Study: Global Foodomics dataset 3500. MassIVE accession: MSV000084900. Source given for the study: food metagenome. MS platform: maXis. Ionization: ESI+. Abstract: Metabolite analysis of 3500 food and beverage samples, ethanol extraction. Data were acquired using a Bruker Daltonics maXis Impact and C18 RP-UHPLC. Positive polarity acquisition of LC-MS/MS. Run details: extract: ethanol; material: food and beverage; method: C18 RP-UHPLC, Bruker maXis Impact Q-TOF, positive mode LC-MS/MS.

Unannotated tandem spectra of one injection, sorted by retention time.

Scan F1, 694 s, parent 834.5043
m/z	I(rel)
167.9806	8
184.0746	14
185.9874	4
327.2292	3
373.2086	7
487.2216	4
506.2630	4
530.2653	2
552.2501	7
553.2545	3
663.4944	11
664.5070	8
791.4677	3
834.5017	100

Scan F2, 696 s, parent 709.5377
m/z	I(rel)
709.5392	100

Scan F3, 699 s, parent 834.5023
m/z	I(rel)
167.9794	6
184.0724	10
185.9914	2
327.2318	2
373.2113	4
441.2337	2
487.2235	6
506.2711	3
507.2778	2
552.2548	6
553.2470	2
663.4983	2
664.4861	2
791.4608	2
834.5013	100

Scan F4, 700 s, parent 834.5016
m/z	I(rel)
167.9801	5
184.0731	6
185.9900	4
327.2136	2
373.2153	4
441.2384	2
487.2156	4
506.2624	2
509.2068	2
530.2655	3
552.2503	6
834.5036	100

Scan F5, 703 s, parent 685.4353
m/z	I(rel)
682.5380	1
685.4351	100

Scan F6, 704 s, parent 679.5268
m/z	I(rel)
439.2060	2
440.2053	1
495.2655	6
496.2704	2
551.3295	8
552.3333	4
607.3912	9
608.3935	3
609.4081	1
663.4558	7
664.4517	3
677.5150	1
679.5266	100

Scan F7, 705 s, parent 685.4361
m/z	I(rel)
685.4360	100

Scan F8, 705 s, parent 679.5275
m/z	I(rel)
439.1991	2
440.2042	1
495.2678	12
496.2695	5
497.2758	1
551.3297	15
552.3321	6
553.3371	1
607.3920	16
608.3921	6
609.3968	1
663.4521	11
664.4590	6
665.4554	1
679.5270	100

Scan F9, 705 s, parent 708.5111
m/z	I(rel)
439.2032	7
495.2660	63
496.2676	20
497.2723	4
551.3295	83
552.3335	32
553.3359	6
607.3917	100
608.3941	44
609.4021	8
663.4541	84
664.4569	44
665.4608	10
705.5452	5
708.5173	4

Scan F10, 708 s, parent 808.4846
m/z	I(rel)
91.0528	3
120.9652	24
145.1017	3
164.0067	54
167.9816	7
184.0728	70
185.0773	12
373.2138	4
441.2430	4
459.2445	3
480.2509	4
487.2197	10
552.2457	4
627.4808	5
649.5187	31
650.5314	10
671.5017	100
672.5060	35
689.5089	8
690.5125	3
769.4776	47
770.4808	20
805.4907	5
805.5581	10
806.5834	3
808.4858	70

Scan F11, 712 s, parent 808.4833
m/z	I(rel)
120.9648	34
145.9970	8
164.0081	65
167.9800	4
184.0724	77
185.0771	12
351.2363	3
373.2093	5
441.2384	9
480.2449	5
487.2196	11
552.2026	4
552.2435	6
627.4575	4
649.5166	38
650.5256	14
671.5023	100
672.4960	33
673.5150	4
689.5065	8
690.5198	4
751.4725	5
769.4759	60
770.4786	18
804.5648	4
805.0625	4
805.5551	8
806.5648	3
808.4857	70

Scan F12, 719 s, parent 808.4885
m/z	I(rel)
120.9656	26
131.0883	5
145.9967	4
146.9805	4
164.0080	50
184.0727	61
185.0770	7
185.9887	4
441.2338	7
459.2509	5
480.2520	3
487.2176	5
552.2377	6
627.4708	4
649.5168	33
650.5278	12
671.5010	100
672.5045	49
689.5106	6
751.4638	6
769.4788	66
770.4844	13
804.5415	4
805.5649	8
806.5687	4
808.4848	62

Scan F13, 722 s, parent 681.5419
m/z	I(rel)
615.4959	10
616.5013	3
681.5428	100

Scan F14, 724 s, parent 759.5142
m/z	I(rel)
184.0732	46
623.5022	29
624.4915	4
691.5264	100
692.4391	4
692.5312	48
693.5358	16

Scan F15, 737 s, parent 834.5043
m/z	I(rel)
167.9798	8
184.0746	8
185.9892	4
373.2164	5
487.2190	4
506.2483	4
552.2485	6
697.5073	5
766.4880	3
831.1074	4
834.5009	100

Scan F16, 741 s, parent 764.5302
m/z	I(rel)
105.0711	5
120.9653	5
137.1314	4
184.0733	100
239.2368	6
313.2731	6
385.2643	4
623.5048	78
624.5109	29
625.5118	11
693.5375	5
727.4690	4
762.5342	10

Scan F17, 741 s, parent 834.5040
m/z	I(rel)
167.9793	5
184.0726	9
185.9911	4
487.2228	6
506.2603	5
552.2388	6
667.5261	4
832.6088	6
832.6682	27
834.5037	100

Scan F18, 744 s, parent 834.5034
m/z	I(rel)
167.9799	7
184.0719	10
373.2141	9
487.2239	6
552.2431	6
832.6641	64
834.5051	100

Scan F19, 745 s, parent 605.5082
m/z	I(rel)
602.5182	4
605.5115	100

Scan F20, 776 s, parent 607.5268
m/z	I(rel)
605.4199	4
607.5266	100

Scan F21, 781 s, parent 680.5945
m/z	I(rel)
680.4734	2
680.5952	100

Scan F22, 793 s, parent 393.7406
m/z	I(rel)
136.9301	8
154.9422	8
172.9535	8
179.9725	4
190.9621	11
367.1936	100
368.1610	3
368.1956	21
369.1975	4
385.2054	5
